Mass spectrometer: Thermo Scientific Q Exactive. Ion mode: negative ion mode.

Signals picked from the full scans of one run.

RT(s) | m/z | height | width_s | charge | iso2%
581 | 402.995 | 3.8e5 | 12 | 1 | -
582 | 96.939 | 5.3e5 | 3 | - | -
583 | 97.000 | 6.5e5 | 4 | - | -
584 | 134.047 | 1.9e6 | 4 | 1 | -
584 | 116.072 | 7.7e5 | 4 | - | -
584 | 74.024 | 4.2e5 | 7 | - | -
584 | 111.020 | 3.8e5 | 4 | - | -
587 | 97.000 | 5.5e5 | 8 | - | -
589 | 505.988 | 4.4e6 | 11 | 1 | 3
589 | 426.022 | 6.1e5 | 11 | - | -
596 | 97.000 | 3.8e5 | 10 | - | -
598 | 96.939 | 3.9e5 | 7 | - | -
599 | 96.961 | 5.1e5 | 2 | - | -
601 | 96.961 | 4.8e5 | 7 | - | -
608 | 280.036 | 5.2e5 | 23 | - | -
612 | 242.080 | 4.6e6 | 27 | 1 | -
612 | 168.043 | 2.9e6 | 29 | 1 | -
613 | 482.961 | 3.6e5 | 13 | 1 | -
614 | 96.960 | 3.7e5 | 4 | - | -
619 | 131.083 | 6.9e5 | 40 | - | -
622 | 173.104 | 5.2e5 | 33 | - | -
634 | 305.069 | 3.9e5 | 14 | 2 | -
636 | 611.145 | 8.3e5 | 12 | 1 | 6
677 | 145.098 | 1.9e6 | 36 | 1 | -
766 | 217.003 | 1.5e6 | 194 | - | -
766 | 201.026 | 5.0e5 | 140 | - | -
773 | 147.030 | 6.6e5 | 24 | - | -
774 | 133.014 | 3.6e5 | 19 | 1 | -
777 | 88.988 | 5.0e5 | 19 | 1 | -
779 | 96.960 | 6.5e5 | 11 | - | -
782 | 194.906 | 9.6e5 | 26 | - | -
782 | 116.929 | 7.8e5 | 38 | - | -
783 | 191.020 | 3.1e6 | 23 | 1 | 2
806 | 119.035 | 2.1e6 | 4 | 1 | 1
806 | 75.009 | 1.8e6 | 4 | 1 | -
855 | 119.035 | 2.9e6 | 3 | 1 | 1
855 | 75.009 | 2.4e6 | 3 | 1 | -
855 | 103.040 | 5.7e5 | 3 | - | -
855 | 98.025 | 3.9e5 | 3 | - | -
855 | 111.020 | 3.6e5 | 3 | - | -
878 | 119.035 | 2.7e6 | 3 | 1 | -
878 | 75.009 | 2.2e6 | 3 | 1 | -
878 | 103.040 | 5.4e5 | 3 | - | -
878 | 98.025 | 3.6e5 | 3 | - | -
908 | 119.035 | 3.1e6 | 3 | 1 | -
908 | 75.009 | 2.2e6 | 3 | 1 | -
908 | 103.040 | 5.3e5 | 3 | - | -
908 | 98.025 | 4.4e5 | 3 | - | -
908 | 111.020 | 3.7e5 | 3 | - | -
917 | 119.035 | 1.9e6 | 3 | 1 | -
925 | 119.035 | 2.9e6 | 3 | 1 | -
932 | 121.030 | 3.4e6 | 574 | - | -
932 | 129.056 | 8.1e5 | 19 | 1 | -
932 | 150.002 | 3.7e5 | 2 | - | -
932 | 147.030 | 7.9e5 | 18 | - | -
933 | 116.929 | 1.1e6 | 9 | - | -
934 | 191.020 | 8.0e6 | 15 | 1 | 1
934 | 111.009 | 6.7e5 | 15 | 1 | -
934 | 88.988 | 5.6e5 | 10 | - | -
934 | 133.014 | 4.4e5 | 14 | 1 | -
935 | 130.087 | 1.3e6 | 12 | 1 | -
935 | 196.895 | 1.0e6 | 5 | - | -
935 | 116.072 | 7.3e5 | 12 | 1 | -
936 | 96.970 | 1.7e7 | 12 | 1 | 1
936 | 78.959 | 5.0e6 | 14 | - | -
936 | 194.946 | 1.0e6 | 9 | - | -
936 | 111.020 | 6.6e5 | 5 | - | -
936 | 87.009 | 4.8e5 | 19 | - | -
936 | 254.913 | 4.0e5 | 9 | - | -
936 | 176.936 | 4.7e5 | 9 | - | -
937 | 119.035 | 8.6e6 | 3 | 1 | 80
937 | 89.024 | 3.4e6 | 4 | 1 | -
937 | 75.009 | 3.0e6 | 4 | 1 | -
937 | 120.035 | 1.1e6 | 2 | 1 | -
937 | 103.040 | 9.3e5 | 4 | - | -
937 | 98.025 | 6.1e5 | 4 | - | -
937 | 116.035 | 3.8e5 | 4 | - | -
937 | 117.056 | 3.6e5 | 4 | - | -
940 | 134.047 | 4.3e6 | 9 | 1 | -
940 | 120.035 | 7.6e5 | 3 | 1 | -
940 | 124.052 | 3.6e5 | 4 | - | -
941 | 121.031 | 5.4e6 | 4 | - | -
941 | 94.030 | 6.5e5 | 3 | - | -
941 | 130.061 | 5.6e5 | 4 | - | -
941 | 109.041 | 5.0e5 | 3 | 1 | -
941 | 391.021 | 4.7e5 | 3 | - | -
941 | 123.057 | 4.1e5 | 3 | - | -
955 | 174.947 | 1.2e6 | 131 | - | -
957 | 294.993 | 5.3e5 | 80 | 1 | -
959 | 121.031 | 4.3e6 | 2 | 1 | -
959 | 119.035 | 3.1e6 | 4 | 1 | -
959 | 120.035 | 6.3e5 | 2 | - | -
959 | 103.040 | 5.5e5 | 4 | - | -
959 | 111.020 | 5.2e5 | 4 | - | -
963 | 130.061 | 4.7e5 | 2 | - | -
965 | 119.035 | 2.2e6 | 2 | 1 | -
965 | 120.035 | 4.4e5 | 2 | - | -
971 | 121.031 | 5.5e6 | 2 | - | -
971 | 119.035 | 3.8e6 | 2 | 1 | -
971 | 120.035 | 8.2e5 | 2 | - | -
